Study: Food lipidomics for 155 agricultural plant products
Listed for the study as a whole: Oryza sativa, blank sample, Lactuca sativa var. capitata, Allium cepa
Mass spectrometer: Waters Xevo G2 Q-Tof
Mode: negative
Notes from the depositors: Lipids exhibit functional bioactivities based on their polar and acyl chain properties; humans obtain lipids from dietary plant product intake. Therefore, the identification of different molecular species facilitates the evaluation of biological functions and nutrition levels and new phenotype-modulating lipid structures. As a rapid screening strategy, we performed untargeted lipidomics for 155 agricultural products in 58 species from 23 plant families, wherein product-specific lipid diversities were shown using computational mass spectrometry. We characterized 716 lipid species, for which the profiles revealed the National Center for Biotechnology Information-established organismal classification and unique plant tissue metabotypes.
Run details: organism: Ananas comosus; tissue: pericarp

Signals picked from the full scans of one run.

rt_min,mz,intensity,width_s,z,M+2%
7.26,1449.978,3.7e2,3,-,-
7.26,195.809,3.0e2,3,-,-
7.26,695.459,7.7e2,3,-,-
7.26,101.935,3.2e2,2,-,-
7.27,674.489,5.3e2,3,-,-
7.27,699.501,7.1e2,5,-,-
7.27,133.012,6.0e2,2,-,-
7.28,146.969,5.6e2,1,-,-
7.28,1423.973,3.6e2,3,-,-
7.28,144.885,3.5e2,2,-,-
7.28,672.465,6.5e2,2,-,-
7.28,159.975,3.0e2,4,-,-
7.28,318.724,2.3e2,2,-,-
7.29,300.208,2.3e2,3,-,-
7.29,485.279,2.0e2,2,-,-
7.29,231.932,2.8e2,1,-,-
7.30,299.198,5.2e2,1,-,-
7.30,107.024,2.6e2,2,-,-
7.30,191.019,2.2e2,2,-,-
7.31,148.045,3.5e2,2,-,-
7.31,115.003,3.1e2,2,-,-
7.31,134.894,3.7e2,4,-,-
7.31,758.485,3.0e2,2,-,-
7.31,146.965,2.8e2,1,-,-
7.32,320.710,4.9e2,2,-,-
7.32,130.039,4.0e2,2,-,-
7.32,221.840,4.7e2,2,-,-
7.33,219.850,3.9e2,1,-,-
7.33,694.458,3.2e2,3,-,-
7.34,101.935,6.8e2,2,-,-
7.34,322.715,5.4e2,5,-,-
7.34,670.461,2.2e2,2,-,-
7.34,700.489,8.1e2,1,-,-
7.34,121.040,2.7e2,7,-,-
7.34,318.720,2.0e2,2,-,-
7.35,134.037,2.5e2,1,-,-
7.36,199.805,4.6e2,1,-,-
7.36,695.463,8.3e2,10,-,-
7.37,320.720,4.2e2,5,-,-
7.37,142.884,3.9e2,4,-,-
7.37,320.715,4.1e2,6,-,-
7.38,133.015,6.9e2,2,-,-
7.38,669.447,6.8e2,5,-,-
7.38,674.483,6.5e2,2,-,-
7.38,637.548,3.6e2,2,-,-
7.39,197.808,6.1e2,8,-,-
7.39,508.516,4.6e2,4,-,-
7.39,696.461,4.4e2,2,-,-
7.39,1449.968,2.1e2,1,-,-
7.39,700.493,4.8e2,3,-,-
7.39,324.716,3.8e2,4,-,-
7.39,219.843,2.6e2,3,-,-
7.39,182.839,2.2e2,3,-,-
7.40,675.529,3.3e2,5,-,-
7.40,756.431,2.3e2,7,-,-
7.41,123.059,3.6e2,3,-,-
7.43,144.882,3.6e2,5,-,-
7.43,941.781,2.6e2,2,-,-
7.43,255.825,2.6e2,5,-,-
7.44,672.466,5.9e2,3,-,-
7.46,160.840,2.2e2,2,-,-
7.46,783.594,4.4e2,3,-,-
7.46,134.035,3.1e2,1,-,-
7.46,204.933,2.2e2,2,-,-
7.47,559.543,3.7e2,3,-,-
7.47,1065.819,2.6e2,6,-,-
7.47,191.021,2.5e2,2,-,-
7.47,756.451,2.2e2,5,-,-
7.47,320.719,4.9e2,3,-,-
7.47,142.881,3.7e2,6,-,-
7.47,199.804,2.5e2,2,-,-
7.48,322.719,5.1e2,2,-,-
7.48,672.478,3.9e2,4,-,-
7.48,107.025,3.4e2,2,-,-
7.48,221.842,2.7e2,5,-,-
7.48,669.455,4.3e2,1,-,-
7.49,322.713,6.2e2,3,-,-
7.49,159.975,5.1e2,3,-,-
7.49,736.475,2.2e2,4,-,-
7.49,133.013,6.8e2,7,-,-
7.49,255.828,3.6e2,2,-,-
7.49,136.051,2.8e2,2,-,-
7.49,146.967,2.2e2,4,-,-
7.50,148.051,3.1e2,2,-,-
7.50,139.052,2.8e2,3,-,-
7.50,195.813,7.0e2,10,-,-
7.50,134.034,2.3e2,2,-,-
7.50,124.052,2.1e2,2,-,-
7.51,195.809,5.7e2,8,-,-
7.51,734.462,3.3e2,3,-,-
7.51,187.945,4.5e2,3,-,-
7.51,121.039,2.6e2,3,-,-
7.52,672.466,6.7e2,8,-,-
7.52,219.843,2.6e2,4,-,-
7.52,134.895,2.0e2,2,-,-
7.53,695.465,7.0e2,2,-,-
7.53,142.883,4.9e2,2,-,-
7.53,115.005,2.7e2,1,-,-
7.53,139.001,3.5e2,2,-,-
7.54,698.504,3.0e2,2,-,-
